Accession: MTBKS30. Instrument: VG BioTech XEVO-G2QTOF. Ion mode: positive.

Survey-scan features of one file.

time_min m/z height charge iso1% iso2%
6.13 650.295 2.4e2 - - -
6.13 624.199 2.3e2 - - -
6.13 539.198 2.2e2 - - -
6.13 543.197 2.1e2 - - -
6.13 90.507 1.5e2 - - -
6.13 629.246 1.5e2 - - -
6.13 128.950 1.1e2 - - -
6.13 163.038 2.1e2 - - -
6.13 191.165 1.4e2 - - -
6.13 647.276 1.4e2 - - -
6.13 169.978 1.3e2 - - -
6.13 617.303 1.3e2 - - -
6.13 612.259 1.2e2 - - -
6.14 110.019 3.8e2 - - -
6.14 510.199 1.6e2 - - -
6.14 183.138 1.6e2 - - -
6.14 574.238 1.3e2 - - -
6.14 295.229 1.2e2 - - -
6.14 616.288 4.7e2 - - -
6.14 453.260 3.7e2 - - -
6.14 529.212 1.3e2 - - -
6.14 147.076 1.2e2 - - -
6.14 646.268 2.8e2 - - -
6.14 111.521 2.4e2 - - -
6.14 1082.460 1.8e2 - - -
6.14 154.987 1.5e2 - - -
6.14 188.956 1.3e2 - - -
6.14 1082.335 1.1e2 - - -
6.15 560.277 1.8e2 - - -
6.15 171.138 1.7e2 - - -
6.15 544.225 1.6e2 - - -
6.15 171.993 1.3e2 - - -
6.15 521.198 1.1e2 - - -
6.15 509.193 4.6e2 - - -
6.15 130.966 2.7e2 - - -
6.15 110.017 2.4e2 - - -
6.15 527.208 1.3e2 - - -
6.15 998.505 1.1e2 - - -
6.15 147.931 1.1e2 - - -
6.15 510.181 2.8e2 - - -
6.15 400.361 2.7e2 - - -
6.15 628.248 1.2e2 - - -
6.16 142.121 1.6e2 - - -
6.16 89.506 1.3e2 - - -
6.16 533.265 1.3e2 - - -
6.16 553.202 2.5e2 - - -
6.16 130.050 1.4e2 - - -
6.16 616.299 4.2e2 1 47 -
6.16 110.023 3.6e2 - - -
6.16 648.207 3.4e2 - - -
6.16 515.234 3.3e2 - - -
6.16 1082.724 2.9e2 - - -
6.16 636.320 1.9e2 - - -
6.16 295.224 1.8e2 - - -
6.16 688.259 1.7e2 - - -
6.16 186.953 1.6e2 - - -
6.17 532.261 4.4e2 - - -
6.17 483.212 1.6e2 - - -
6.17 527.185 1.4e2 - - -
6.17 151.109 1.4e2 - - -
6.17 426.321 1.2e2 - - -
6.17 554.185 1.9e2 - - -
6.17 169.120 1.8e2 - - -
6.17 609.189 1.8e2 - - -
6.17 127.039 1.4e2 - - -
6.17 618.287 1.2e2 - - -
6.17 112.522 1.2e2 - - -
6.17 90.505 1.5e2 - - -
6.17 673.257 1.1e2 - - -
6.18 459.311 2.8e2 - - -
6.18 453.268 2.7e2 - - -
6.18 553.179 2.5e2 - - -
6.18 648.212 2.3e2 - - -
6.18 400.353 2.2e2 - - -
6.18 423.297 1.5e2 - - -
6.18 467.243 3.5e2 - - -
6.18 516.229 1.8e2 - - -
6.18 585.179 1.7e2 - - -
6.18 603.186 1.6e2 - - -
6.18 209.157 1.2e2 - - -
6.19 688.268 3.8e2 1 63 -
6.19 559.210 2.0e2 - - -
6.19 502.278 1.5e2 - - -
6.19 181.088 1.2e2 - - -
6.19 687.270 1.1e2 - - -
6.19 1082.616 2.0e2 - - -
6.20 441.298 2.7e2 - - -
6.20 523.209 2.1e2 - - -
6.20 304.573 1.9e2 - - -
6.20 527.199 1.7e2 - - -
6.20 515.212 1.5e2 - - -
6.20 1262.874 1.4e2 - - -
6.20 169.084 1.3e2 - - -
6.20 616.287 3.4e2 - - -
6.20 244.191 2.1e2 - - -
6.20 609.176 2.0e2 - - -
6.20 142.123 1.8e2 - - -
6.20 568.157 1.2e2 - - -
6.21 572.251 1.9e2 - - -
6.21 465.230 1.7e2 - - -
6.21 999.482 1.2e2 - - -
6.21 650.302 4.7e2 - - -
6.21 453.257 3.6e2 - - -
6.21 441.310 2.8e2 - - -
6.21 636.319 2.3e2 - - -
6.21 651.314 2.2e2 - - -
6.21 481.183 1.6e2 - - -
6.22 640.186 2.2e2 - - -
6.22 277.217 1.4e2 - - -
6.23 355.110 1.3e2 - - -
6.23 164.038 1.2e2 - - -
6.26 719.292 3.0e2 - - -
6.26 691.271 2.7e2 - - -
6.26 677.245 4.4e2 - - -
6.27 1348.445 3.7e2 - - -
6.27 646.259 2.8e2 - - -
6.27 646.282 2.7e2 1 53 -
6.27 369.114 1.7e2 - - -
6.27 171.146 1.5e2 - - -
6.27 483.235 2.1e2 - - -
6.27 184.988 1.4e2 - - -
6.27 713.206 1.4e2 - - -
6.27 721.347 1.2e2 - - -
6.27 690.376 1.2e2 - - -
6.27 676.177 1.1e2 - - -
6.28 148.059 1.2e2 - - -
6.28 600.274 1.6e2 - - -
6.28 171.990 1.4e2 - - -
6.29 453.266 2.7e2 - - -
6.29 719.285 1.7e2 - - -
6.29 630.283 1.2e2 - - -
6.29 648.213 2.6e2 - - -
6.29 600.303 2.1e2 - - -
6.29 90.504 1.8e2 - - -
6.29 130.963 1.3e2 - - -
6.30 595.169 1.5e2 - - -
6.30 449.109 1.4e2 - - -
6.30 630.271 1.3e2 - - -
6.30 199.987 1.3e2 - - -
6.30 618.302 2.6e2 - - -
6.30 110.015 1.2e2 - - -
6.31 537.211 2.3e2 - - -
6.31 170.155 1.5e2 - - -
6.31 130.968 1.5e2 - - -
6.31 609.172 1.5e2 - - -
6.32 537.218 3.5e2 - - -
6.32 163.039 1.8e2 - - -
6.32 617.297 1.6e2 - - -
6.32 538.211 1.5e2 1 42 -
6.32 594.246 1.4e2 - - -
6.33 1017.359 2.8e2 - - -
6.33 251.140 1.4e2 - - -
6.34 1075.359 3.0e2 - - -
6.34 549.171 1.4e2 - - -
6.34 618.314 1.3e2 - - -
6.34 574.259 1.3e2 - - -
6.34 133.100 1.2e2 - - -
6.34 109.029 1.1e2 - - -
6.35 1091.311 4.4e2 - - -
6.35 303.565 3.6e2 - - -
6.35 333.087 2.0e2 - - -
6.35 571.234 2.0e2 - - -
6.35 570.224 1.6e2 - - -
6.35 483.218 1.3e2 - - -
6.35 190.958 1.2e2 - - -
6.36 302.564 3.4e2 - - -
6.36 295.224 3.1e2 - - -
6.36 659.419 2.9e2 - - -
6.36 393.349 2.6e2 - - -
6.36 142.121 1.8e2 - - -
6.36 570.245 3.2e2 - - -
6.36 411.357 2.7e2 - - -
6.36 602.294 1.5e2 - - -
6.37 616.293 3.0e2 - - -
6.37 648.223 2.6e2 1 45 -
6.37 184.984 2.5e2 - - -
6.40 544.285 4.3e2 - - -
6.40 186.956 1.7e2 - - -
6.41 275.205 1.6e2 - - -
6.41 482.228 1.4e2 - - -
6.41 188.958 1.3e2 - - -
6.41 155.105 2.8e2 - - -
6.41 295.229 2.4e2 - - -
6.41 109.101 1.4e2 - - -
6.41 111.520 1.6e2 - - -
6.41 185.155 1.4e2 - - -
6.41 367.189 1.3e2 - - -
6.41 169.975 1.3e2 - - -
6.41 297.628 4.9e2 1 17 -
6.41 499.226 4.5e2 - - -
6.41 110.020 4.3e2 - - -
6.41 470.196 2.5e2 - - -
6.41 517.250 1.9e2 - - -
6.41 565.211 1.7e2 - - -
6.41 704.237 1.6e2 - - -
6.41 512.214 1.4e2 - - -
6.41 90.503 1.2e2 - - -
6.42 616.301 2.4e2 1 51 32
6.43 125.059 3.4e2 - - -
6.43 163.036 1.2e2 - - -
